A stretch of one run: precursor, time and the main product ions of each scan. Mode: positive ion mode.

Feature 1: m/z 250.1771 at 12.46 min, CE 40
[52.5778,0.18] [53.4647,0.18] [92.0754,0.36] [100.4561,0.17] [119.8248,0.19] [123.0431,0.20] [190.3592,0.19] [250.1779,1.00]

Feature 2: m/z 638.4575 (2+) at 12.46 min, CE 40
[89.0596,1.00] [92.0829,0.11] [101.0594,0.09] [101.0961,0.24] [103.0751,0.14] [107.0701,0.04] [129.0906,0.04] [131.1062,0.06] [133.0857,0.27] [145.1218,0.19] [147.1018,0.13] [159.1382,0.11] [177.1117,0.10] [189.1481,0.10] [191.1274,0.08] [203.1640,0.04] [235.1559,0.03] [386.0037,0.03] [406.7518,0.03] [418.4484,0.03] [498.2678,0.03] [853.0028,0.03]

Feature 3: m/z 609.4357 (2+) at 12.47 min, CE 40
[87.0441,0.24] [89.0595,1.00] [101.0600,0.11] [103.0756,0.30] [115.1120,0.08] [133.0861,0.34] [138.3577,0.06] [145.1226,0.09] [147.1019,0.13] [159.1377,0.11] [177.1119,0.08] [204.5775,0.07] [205.1424,0.07] [376.6234,0.06] [429.2555,0.08] [1104.9865,0.08]

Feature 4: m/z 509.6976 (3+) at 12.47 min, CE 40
[110.2728,0.17] [133.0855,1.00] [143.0524,0.16] [147.1020,0.28] [166.5065,0.16] [177.1119,0.29] [191.1275,0.17] [204.1162,0.19] [220.0503,0.16] [364.3560,0.16] [368.5002,0.16] [825.6667,0.20] [1239.9227,0.18]

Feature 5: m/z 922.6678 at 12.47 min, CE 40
[64.1834,0.80] [74.1146,0.78] [79.3206,0.77] [150.3962,0.84] [344.0394,0.89] [387.0932,1.00] [495.4580,0.97]

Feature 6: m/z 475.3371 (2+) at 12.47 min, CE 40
[67.4283,0.14] [70.3270,0.16] [73.0286,0.15] [78.7442,0.13] [87.0439,0.15] [89.0596,1.00] [115.3463,0.14] [147.1010,0.17] [162.1442,0.13] [173.7197,0.14] [182.6149,0.15] [195.0707,0.15] [204.6166,0.16] [210.1406,0.15] [251.5780,0.16] [304.8376,0.16] [350.0106,0.15] [709.4515,0.19] [927.6301,0.24]

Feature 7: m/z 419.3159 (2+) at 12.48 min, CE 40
[59.0494,1.00] [63.6411,0.15] [79.9048,0.13] [81.7744,0.15] [83.4815,0.16] [102.6147,0.17] [170.1509,0.16] [209.3970,0.14] [376.2621,0.25] [435.7910,0.17]

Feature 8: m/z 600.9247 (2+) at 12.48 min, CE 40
[87.0441,0.27] [89.0598,1.00] [99.6039,0.12] [101.0596,0.19] [103.0752,0.18] [133.0862,0.25] [162.4895,0.13] [190.4389,0.13] [191.1273,0.14] [207.0518,0.12] [252.7745,0.12] [258.2265,0.14] [535.2920,0.13]

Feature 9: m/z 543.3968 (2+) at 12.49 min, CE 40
[83.0856,0.06] [85.0646,0.03] [86.0964,0.33] [87.0440,0.17] [87.0806,0.10] [89.0597,0.94] [101.0601,0.11] [101.0961,0.25] [103.0755,0.23] [124.9998,0.25] [131.1068,0.06] [133.0854,0.18] [145.1219,0.15] [147.1016,0.14] [159.1376,0.18] [161.1169,0.03] [177.1118,0.03] [184.0734,1.00] [189.1480,0.07] [191.1277,0.10] [203.1637,0.13] [205.1420,0.03]

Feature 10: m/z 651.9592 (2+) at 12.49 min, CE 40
[92.3161,0.18] [96.9515,0.21] [101.0596,0.36] [103.0753,0.46] [133.0855,1.00] [159.1384,0.35] [160.6439,0.20] [461.4492,0.21] [692.7177,0.29] [803.5803,0.22] [819.0994,0.21] [911.2861,0.27] [1213.1182,0.26]

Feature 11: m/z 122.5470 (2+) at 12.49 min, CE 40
[56.9651,0.71] [58.5048,0.08] [67.5100,0.35] [70.0126,0.07] [76.5151,0.36] [79.0179,0.76] [79.5198,0.03] [85.5204,0.05] [88.0232,1.00] [88.5250,0.04] [90.5259,0.06] [97.0286,0.09] [99.5310,0.09]

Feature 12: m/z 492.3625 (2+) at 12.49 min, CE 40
[69.0697,0.06] [73.0285,0.13] [75.0041,0.06] [87.0441,0.15] [89.0597,1.00] [101.0643,0.08] [101.0958,0.08] [103.0409,0.07] [103.0756,0.47] [115.1115,0.10] [120.7408,0.06] [126.6624,0.07] [133.0861,0.25] [147.1019,0.10] [159.1375,0.09] [177.1135,0.06] [310.5330,0.06] [545.1646,0.07] [581.6072,0.07] [965.7735,0.07]

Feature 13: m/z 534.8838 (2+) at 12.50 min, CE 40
[77.7969,0.04] [83.0854,0.04] [87.0441,0.16] [87.0806,0.05] [89.0595,1.00] [101.0603,0.08] [101.0961,0.20] [103.0755,0.23] [129.0921,0.05] [131.1069,0.07] [133.0856,0.22] [135.3853,0.04] [145.1221,0.08] [147.1017,0.19] [159.1384,0.18] [177.1129,0.04] [191.1276,0.06] [203.1639,0.06] [243.0272,0.04] [243.5188,0.04] [288.5050,0.04] [725.5264,0.04]

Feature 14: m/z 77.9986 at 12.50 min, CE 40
[51.2452,0.10] [52.0187,0.15] [53.7833,0.09] [60.0446,1.00] [64.8517,0.10] [74.9274,0.09]

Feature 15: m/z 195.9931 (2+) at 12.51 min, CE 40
[51.9404,0.54] [67.9350,0.45] [68.9429,0.31] [72.9370,0.55] [83.9298,0.22] [84.9377,0.18] [85.9454,0.65] [90.9477,0.25] [102.9481,0.76] [103.9560,0.30] [113.9635,0.75] [119.9511,0.27] [125.9643,0.76] [126.9719,0.22] [131.9511,0.20] [131.9741,0.68] [144.9827,0.18] [149.9615,0.69] [155.9746,1.00] [172.9772,0.33] [178.9911,0.52] [372.1736,0.17]

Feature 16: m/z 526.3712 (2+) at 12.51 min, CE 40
[73.0285,0.08] [75.5361,0.06] [79.0543,0.11] [81.0697,0.07] [87.0440,0.24] [87.0802,0.06] [89.0596,1.00] [91.0540,0.13] [95.0849,0.06] [101.0598,0.10] [101.0961,0.14] [103.0756,0.13] [105.0695,0.10] [128.4013,0.06] [129.0912,0.06] [133.0856,0.22] [147.1013,0.10] [318.2322,0.06] [385.2716,0.39] [776.4164,0.08] [920.2190,0.08] [1029.6838,0.08]

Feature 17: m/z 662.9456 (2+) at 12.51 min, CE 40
[104.3636,0.60] [130.9062,0.62] [133.0856,0.76] [147.1018,0.69] [193.7951,0.62] [515.9591,0.68] [531.6810,0.60] [760.5609,0.75] [761.0154,0.61] [829.6501,0.72] [950.3581,0.77] [989.6073,1.00] [1047.6583,0.84] [1217.6591,0.80]

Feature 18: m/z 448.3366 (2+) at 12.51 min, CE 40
[73.0285,0.16] [83.0857,0.07] [87.0441,0.18] [87.0803,0.16] [89.0596,1.00] [95.8871,0.05] [101.0596,0.05] [101.0959,0.28] [103.0753,0.35] [105.4674,0.04] [115.1117,0.05] [131.1070,0.06] [133.0861,0.09] [145.1219,0.07] [147.1016,0.17] [159.1383,0.20] [191.1284,0.06] [203.1638,0.06] [205.1436,0.09] [376.6573,0.04]

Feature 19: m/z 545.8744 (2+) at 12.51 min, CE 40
[86.0965,0.49] [87.0999,0.07] [89.0594,0.58] [101.0961,0.07] [103.0752,0.12] [124.9998,0.30] [145.1219,0.08] [184.0733,1.00] [185.0759,0.12] [193.1317,0.07] [613.0179,0.07] [711.4456,0.10] [755.4725,0.22] [769.4877,0.11] [770.4990,0.09] [797.5236,0.08] [813.5142,0.22] [814.5166,0.11] [857.5440,0.27] [858.5463,0.11] [915.5837,0.21] [959.6110,0.09]

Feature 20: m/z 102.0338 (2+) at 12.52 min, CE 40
[56.9651,0.34] [58.5049,0.03] [59.0607,0.16] [60.0447,1.00] [61.0399,0.11] [61.0479,0.04] [67.5101,0.15] [76.5152,0.13] [79.0177,0.09] [88.0232,0.09]

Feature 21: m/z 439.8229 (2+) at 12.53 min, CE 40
[87.0443,0.14] [89.0597,1.00] [92.0761,0.20] [101.0962,0.19] [103.0756,0.21] [110.2327,0.11] [117.4309,0.12] [133.0863,0.12] [142.4952,0.12] [145.1225,0.12] [147.1019,0.16] [159.1378,0.15] [263.4506,0.11] [263.6846,0.11] [356.5868,0.12] [699.3806,0.14]

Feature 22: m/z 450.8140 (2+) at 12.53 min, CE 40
[66.7414,0.21] [85.0451,0.20] [87.0799,0.21] [89.0596,0.47] [92.0832,0.49] [101.0962,0.32] [103.0755,0.26] [118.0166,0.19] [157.1726,0.22] [159.1373,0.29] [214.5156,0.21] [220.4194,0.25] [376.2571,0.31] [545.0074,0.25] [565.3482,0.38] [609.3796,0.31] [623.3923,0.35] [667.4220,1.00] [668.4142,0.30] [711.4623,0.24] [769.4871,0.82]

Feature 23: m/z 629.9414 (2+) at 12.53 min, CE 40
[87.0440,0.25] [89.0597,1.00] [101.0596,0.07] [101.0962,0.21] [103.0756,0.14] [124.4792,0.06] [133.0855,0.27] [145.1219,0.07] [147.1012,0.13] [159.1375,0.13] [171.1272,0.06] [191.1278,0.06] [203.1661,0.06] [209.3396,0.06] [213.1097,0.06] [271.4006,0.06] [300.5898,0.07] [320.3730,0.06]

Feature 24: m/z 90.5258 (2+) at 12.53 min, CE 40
[55.5679,0.69] [76.0125,0.73] [92.0767,1.00] [104.2200,0.69] [134.2884,0.72]

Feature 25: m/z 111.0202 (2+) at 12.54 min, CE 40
[55.0151,0.04] [57.9352,0.04] [76.5150,0.05] [87.0040,0.80] [87.5053,0.04] [88.0041,0.91] [88.5032,0.05] [89.0020,0.24] [90.9476,0.03] [92.0837,0.09] [96.0095,0.24] [97.0095,1.00] [98.0073,0.20] [99.5124,0.08] [106.0146,0.16] [113.9635,0.23] [115.9637,0.39] [116.9722,0.15] [131.9741,0.17] [133.9744,0.21] [179.6786,0.03] [201.2637,0.04]

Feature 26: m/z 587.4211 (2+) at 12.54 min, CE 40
[87.0441,0.12] [87.9104,0.05] [89.0595,1.00] [92.1779,0.05] [101.0594,0.08] [101.0961,0.09] [102.2497,0.05] [103.0755,0.34] [113.4586,0.05] [115.1115,0.06] [123.2356,0.05] [129.4867,0.04] [133.0857,0.38] [147.1012,0.12] [159.1369,0.07] [173.1533,0.20] [191.1273,0.10] [292.6002,0.06]

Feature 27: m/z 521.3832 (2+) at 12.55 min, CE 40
[73.0285,0.12] [83.0857,0.05] [85.0649,0.03] [86.0965,0.17] [87.0440,0.13] [87.0804,0.10] [89.0596,1.00] [101.0596,0.05] [101.0958,0.21] [103.0752,0.24] [124.9997,0.16] [131.1056,0.04] [133.0858,0.17] [145.1222,0.17] [147.1018,0.11] [159.1384,0.18] [161.1171,0.04] [184.0732,0.50] [185.0771,0.05] [189.1479,0.03] [191.1274,0.11] [203.1642,0.14]

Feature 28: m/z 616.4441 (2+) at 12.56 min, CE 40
[87.0441,0.20] [87.0806,0.03] [89.0596,1.00] [101.0599,0.11] [101.0962,0.20] [103.0753,0.27] [115.1115,0.03] [131.1067,0.08] [133.0856,0.26] [145.1221,0.14] [147.1010,0.14] [159.1384,0.14] [161.1176,0.02] [177.1118,0.11] [189.1479,0.04] [191.1276,0.11] [203.1639,0.09] [205.1435,0.04] [249.1691,0.03] [334.8911,0.02] [411.4888,0.02] [774.7396,0.02]

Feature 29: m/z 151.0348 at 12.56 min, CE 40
[67.9350,0.03] [78.9989,0.03] [87.0039,0.07] [88.0042,0.76] [97.0095,1.00] [106.0145,0.12] [111.0203,0.12] [115.9638,0.21] [116.9719,0.09] [133.9744,0.16] [138.9797,0.06]

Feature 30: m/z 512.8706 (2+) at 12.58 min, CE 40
[73.0286,0.12] [73.5729,0.05] [86.0966,0.06] [87.0443,0.10] [87.0803,0.06] [89.0596,1.00] [101.0596,0.11] [101.0964,0.22] [103.0756,0.33] [125.0003,0.08] [133.0859,0.12] [147.1018,0.18] [159.1384,0.19] [184.0734,0.35] [191.1278,0.05] [200.6830,0.05] [203.1641,0.06] [233.0192,0.05] [273.9247,0.05] [388.7756,0.05] [859.6579,0.06] [870.0297,0.06]

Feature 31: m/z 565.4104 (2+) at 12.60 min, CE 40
[85.1975,0.08] [87.0443,0.18] [89.0596,1.00] [101.0598,0.08] [103.0755,0.42] [106.6569,0.08] [115.1121,0.09] [126.3632,0.09] [133.0854,0.17] [158.7847,0.08] [159.1384,0.10] [187.8725,0.08] [191.1286,0.10] [299.9773,0.08] [301.3970,0.08] [316.7491,0.08] [403.9812,0.08] [851.2780,0.11] [907.0339,0.10]

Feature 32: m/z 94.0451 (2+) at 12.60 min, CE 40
[50.5162,0.03] [59.5214,0.15] [62.0240,0.04] [68.5264,0.12] [71.0291,1.00] [71.5295,0.13] [72.0279,0.06] [80.0344,0.47] [80.5348,0.08] [82.5371,0.16] [91.5421,0.04] [100.0244,0.05] [118.0349,0.02]

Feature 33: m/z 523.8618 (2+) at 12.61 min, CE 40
[87.0441,0.12] [89.0595,1.00] [101.0599,0.08] [101.0961,0.15] [103.0752,0.27] [104.1068,0.10] [118.4080,0.07] [131.4986,0.07] [133.0859,0.13] [159.1383,0.27] [184.0733,0.23] [611.7409,0.08] [653.4089,0.12] [667.4242,0.12] [711.4520,0.32] [725.4642,0.10] [769.4868,0.12] [813.5115,0.52] [871.5553,0.15] [874.4885,0.09] [915.5823,0.17]

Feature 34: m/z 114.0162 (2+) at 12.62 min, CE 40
[59.5213,0.09] [62.0240,0.03] [68.5265,0.04] [71.0291,1.00] [71.5296,0.06] [74.0600,0.04] [80.0343,0.40] [82.5370,0.19] [90.0008,0.08] [91.0011,0.08] [91.5425,0.03] [99.0058,0.08] [100.0058,0.04] [119.9568,0.04] [121.9571,0.02] [121.9662,0.04]

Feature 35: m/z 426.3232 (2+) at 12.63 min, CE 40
[72.0633,0.10] [78.9247,0.08] [89.0596,1.00] [101.0596,0.11] [101.0962,0.17] [103.0755,0.39] [104.7470,0.10] [133.0854,0.10] [139.6073,0.10] [149.3035,0.09] [159.1377,0.13] [185.8186,0.11] [258.0814,0.10] [346.2126,0.11] [461.9729,0.11]

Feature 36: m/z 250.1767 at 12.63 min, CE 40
[72.0700,0.22] [92.0827,1.00] [115.1103,0.20] [250.1776,0.92]

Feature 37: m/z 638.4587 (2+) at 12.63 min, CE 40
[89.0596,1.00] [103.0754,0.31] [126.8310,0.07] [133.0857,0.47] [142.5685,0.06] [145.1205,0.06] [147.1014,0.10] [159.1385,0.10] [191.1272,0.08] [232.8635,0.07] [496.9769,0.07] [501.0541,0.06] [506.2151,0.06] [1276.9659,0.08]

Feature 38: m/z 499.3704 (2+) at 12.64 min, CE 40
[73.0286,0.11] [73.0647,0.03] [83.0854,0.07] [85.0649,0.05] [87.0441,0.13] [87.0802,0.12] [89.0596,1.00] [101.0599,0.10] [101.0958,0.33] [103.0751,0.31] [107.0701,0.04] [115.1114,0.04] [131.1068,0.05] [133.0855,0.13] [145.1220,0.15] [147.1019,0.05] [149.0229,0.05] [159.1377,0.21] [189.1483,0.03] [191.1274,0.04] [203.1639,0.12] [444.3278,0.03]

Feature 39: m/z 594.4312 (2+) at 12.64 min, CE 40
[83.0857,0.02] [85.0649,0.04] [87.0442,0.16] [87.0803,0.09] [89.0596,1.00] [90.0628,0.02] [101.0597,0.14] [101.0960,0.29] [103.0756,0.31] [115.1120,0.03] [117.0907,0.04] [131.1066,0.09] [133.0860,0.21] [145.1216,0.15] [147.1016,0.22] [159.1380,0.20] [176.9601,0.02] [177.1120,0.02] [191.1275,0.12] [203.1631,0.14] [205.1436,0.02] [472.9207,0.02]

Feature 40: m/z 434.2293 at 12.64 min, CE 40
[59.0315,0.19] [61.0104,0.17] [75.0260,0.22] [77.0416,1.00] [79.0210,0.14] [91.0572,0.56] [93.0365,0.49] [95.0156,0.09] [201.9891,0.09] [248.0798,0.09] [381.9332,0.11]

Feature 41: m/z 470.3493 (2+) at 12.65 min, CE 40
[65.6870,0.23] [65.7486,0.23] [89.0596,1.00] [103.0753,0.29] [106.6880,0.20] [133.0867,0.29] [162.8640,0.25] [229.5750,0.21] [695.0732,0.30]

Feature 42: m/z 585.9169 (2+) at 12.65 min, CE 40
[83.4551,0.04] [87.0441,0.12] [87.0804,0.05] [89.0595,1.00] [101.0596,0.10] [101.0927,0.07] [103.0755,0.26] [133.0861,0.20] [136.5557,0.04] [147.1013,0.11] [159.1387,0.17] [165.2122,0.05] [177.1107,0.05] [191.1273,0.06] [203.1636,0.06] [267.7614,0.05] [401.7752,0.05]

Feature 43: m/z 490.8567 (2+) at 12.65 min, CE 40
[72.9670,0.06] [73.0283,0.09] [80.5187,0.07] [81.1113,0.07] [83.0856,0.08] [85.8810,0.07] [87.0803,0.08] [89.0596,1.00] [101.0961,0.26] [103.0752,0.29] [113.0299,0.07] [124.5771,0.07] [129.2130,0.07] [133.0855,0.11] [145.1228,0.07] [147.1018,0.09] [159.1383,0.12] [325.9327,0.07] [641.9532,0.07]

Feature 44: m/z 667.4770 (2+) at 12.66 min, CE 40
[101.0595,0.26] [101.0957,0.74] [103.0755,0.86] [131.1069,0.20] [133.0855,0.69] [145.1218,1.00] [147.1018,0.30] [155.7096,0.17] [166.1448,0.14] [191.1275,0.50] [203.1628,0.30] [560.4351,0.17] [580.2593,0.16] [646.3720,0.14] [682.6528,0.14] [747.2489,0.16]

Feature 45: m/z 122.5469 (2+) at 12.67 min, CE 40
[56.9650,0.73] [58.5047,0.08] [67.5100,0.33] [70.0126,0.08] [76.5152,0.33] [79.0179,0.72] [79.5197,0.03] [85.5205,0.04] [88.0231,1.00] [88.5249,0.05] [90.5259,0.07] [97.0285,0.09] [99.5309,0.08]

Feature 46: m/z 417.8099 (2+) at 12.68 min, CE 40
[59.0495,1.00] [68.1103,0.07] [71.2338,0.06] [76.1888,0.06] [76.9536,0.07] [89.0596,0.11] [98.0303,0.07] [134.9685,0.06] [174.2615,0.06] [179.2993,0.06] [199.8629,0.06] [329.4319,0.07] [388.1685,0.07] [480.8505,0.07]

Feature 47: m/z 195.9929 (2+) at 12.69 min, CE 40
[51.9402,0.69] [67.9350,0.50] [68.9429,0.65] [72.9370,0.59] [83.9300,0.22] [84.9378,0.27] [85.9456,0.30] [90.9477,0.21] [92.0761,0.23] [102.9482,0.84] [103.9562,0.52] [113.9634,0.94] [125.9648,0.67] [126.9720,0.28] [131.9510,0.23] [131.9741,0.64] [143.9747,0.47] [149.9615,0.65] [155.9741,1.00] [167.9726,0.45] [172.9769,0.22] [178.9904,0.28]

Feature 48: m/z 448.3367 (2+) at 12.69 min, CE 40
[65.9367,0.20] [69.6954,0.23] [84.9769,0.20] [89.0596,1.00] [103.0751,0.47] [133.0854,0.30] [143.1842,0.21] [173.1511,0.22] [295.7232,0.28] [328.5434,0.24] [335.0493,0.23] [336.7368,0.32]

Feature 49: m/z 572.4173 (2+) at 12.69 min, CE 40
[83.0857,0.04] [85.0648,0.03] [87.0440,0.20] [87.0805,0.04] [89.0595,1.00] [101.0595,0.11] [101.0960,0.24] [103.0755,0.26] [115.1120,0.03] [133.0854,0.23] [145.1219,0.23] [147.1018,0.16] [159.1382,0.18] [161.1170,0.03] [177.1118,0.04] [184.0726,0.05] [189.1488,0.05] [191.1274,0.08] [203.1638,0.13] [205.1435,0.04] [596.5918,0.03] [814.7567,0.03]

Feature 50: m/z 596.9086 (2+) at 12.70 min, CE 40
[87.0441,0.24] [89.0595,1.00] [103.0752,0.26] [116.7595,0.19] [129.5216,0.19] [149.2065,0.22] [159.1370,0.21] [199.9733,0.20] [328.3575,0.23] [725.4726,0.21] [755.4703,0.32] [813.5136,0.41] [857.5355,0.42] [901.5609,0.44] [908.9177,0.25] [912.1234,0.26]

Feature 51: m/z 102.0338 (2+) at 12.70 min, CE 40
[56.9651,0.29] [58.5049,0.04] [59.0606,0.20] [60.0448,1.00] [61.0398,0.14] [61.0480,0.07] [67.5100,0.14] [76.5151,0.16] [79.0178,0.09] [88.0231,0.16]

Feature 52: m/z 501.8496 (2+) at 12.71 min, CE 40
[89.0594,1.00] [92.0756,0.43] [99.4985,0.13] [101.0962,0.31] [103.0755,0.17] [108.1208,0.13] [129.8305,0.15] [159.1382,0.16] [171.6935,0.15] [186.1241,0.15] [248.3902,0.14] [269.0376,0.14] [338.1948,0.13] [361.2726,0.53] [455.1973,0.17] [609.3711,0.25] [667.4219,0.19] [698.7829,0.14] [769.4803,0.69] [770.5026,0.29] [871.5567,0.54] [934.4471,0.15]

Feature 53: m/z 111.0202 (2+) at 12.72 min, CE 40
[60.6336,0.03] [70.8288,0.03] [71.9335,0.04] [87.0040,0.77] [87.5055,0.04] [88.0043,0.62] [88.5033,0.17] [89.0021,0.15] [96.0095,0.17] [97.0095,1.00] [97.5108,0.04] [98.0070,0.29] [99.5121,0.04] [106.0147,0.17] [108.5174,0.06] [113.9636,0.20] [115.9638,0.37] [116.9722,0.07] [117.9599,0.05] [131.9746,0.06] [133.9750,0.20] [156.5910,0.04]

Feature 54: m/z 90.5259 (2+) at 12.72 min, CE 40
[55.4770,1.00] [66.1125,0.92] [70.3808,0.91] [86.2961,0.94] [131.0804,0.91]

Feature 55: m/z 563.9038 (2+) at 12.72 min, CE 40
[87.0444,0.08] [89.0596,1.00] [92.0829,0.15] [96.7066,0.04] [101.0599,0.07] [101.0961,0.09] [103.0755,0.24] [121.1248,0.04] [131.1068,0.05] [133.0856,0.25] [145.1220,0.07] [147.1006,0.06] [159.1377,0.10] [177.1116,0.05] [203.1638,0.05] [261.5450,0.04] [267.6614,0.04] [278.7679,0.05] [310.3720,0.04] [722.0374,0.04] [844.7017,0.05] [1077.6681,0.05]

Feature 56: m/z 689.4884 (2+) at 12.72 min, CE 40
[101.0596,0.29] [103.0752,1.00] [115.1116,0.22] [123.7100,0.11] [133.0856,0.85] [145.1214,0.14] [147.1018,0.27] [159.1375,0.48] [173.1531,0.20] [177.1119,0.15] [195.1862,0.15] [200.1425,0.14] [219.2781,0.13] [592.2404,0.17] [654.0728,0.15] [816.8842,0.15] [937.8151,0.16] [982.8189,0.16] [1201.6294,0.16] [1281.0293,0.19]

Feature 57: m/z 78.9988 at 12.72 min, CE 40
[52.0185,1.00] [60.0446,0.33] [63.9980,0.18] [64.8024,0.13]

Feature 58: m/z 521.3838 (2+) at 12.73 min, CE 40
[73.5308,0.06] [86.0963,0.29] [87.0440,0.11] [89.0596,0.61] [101.0596,0.24] [103.0755,0.32] [104.1072,0.07] [115.1114,0.08] [124.9997,0.27] [147.1016,0.06] [159.1384,0.07] [184.0734,1.00] [284.3354,0.06] [357.9312,0.06] [384.0883,0.06] [431.5289,0.06] [907.4645,0.06]

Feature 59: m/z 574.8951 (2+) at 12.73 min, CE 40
[89.0595,1.00] [96.0136,0.17] [103.0756,0.25] [146.4028,0.18] [159.1376,0.33] [275.2328,0.18] [322.2903,0.20] [438.5403,0.18] [591.5915,0.22] [769.4880,0.39] [812.0490,0.22] [827.5347,0.30] [871.5469,0.37] [915.5792,0.43] [916.5798,0.26] [973.6262,0.41] [1017.6512,0.30] [1018.6530,0.27]

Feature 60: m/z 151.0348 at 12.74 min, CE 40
[67.9350,0.02] [78.9987,0.05] [87.0041,0.05] [88.0040,0.62] [97.0096,1.00] [106.0146,0.13] [111.0201,0.07] [115.9637,0.21] [116.9717,0.09] [133.9744,0.14] [138.9797,0.04]

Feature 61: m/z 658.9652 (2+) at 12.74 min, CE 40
[93.2180,0.21] [97.6605,0.24] [101.0599,0.36] [103.0755,0.38] [113.3445,0.23] [119.0103,0.22] [131.1061,0.23] [133.0856,1.00] [159.1383,0.52] [177.1117,0.27] [180.1071,0.23] [191.1285,0.23] [197.6363,0.21] [199.8381,0.24] [219.3409,0.23] [254.7958,0.22] [288.6046,0.24] [316.3908,0.22] [402.9474,0.23] [492.7588,0.24] [578.9943,0.23] [878.0455,0.29]

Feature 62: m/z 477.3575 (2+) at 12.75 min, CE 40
[73.0285,0.06] [78.1111,0.04] [83.0856,0.06] [87.0441,0.08] [87.0804,0.18] [89.0595,1.00] [101.0599,0.10] [101.0964,0.38] [103.0756,0.44] [124.3829,0.05] [131.1068,0.05] [133.0860,0.08] [145.1226,0.09] [147.1013,0.11] [159.1383,0.30] [181.7972,0.05] [203.1639,0.08] [205.1437,0.07] [272.5453,0.05] [293.9063,0.05] [458.8805,0.05] [839.3796,0.05]

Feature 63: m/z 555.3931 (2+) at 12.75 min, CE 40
[80.4387,0.10] [89.0596,1.00] [96.5838,0.09] [97.8849,0.10] [103.0751,0.22] [211.0393,0.10] [573.5870,0.14] [592.2607,0.11] [684.1587,0.14]

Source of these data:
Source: Canis lupus familiaris
Acquired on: Thermo Q Exactive Orbitrap
This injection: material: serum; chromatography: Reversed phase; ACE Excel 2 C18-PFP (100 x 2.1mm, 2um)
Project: Canine Diabetes - Preliminary Evaluation of Testing Methods
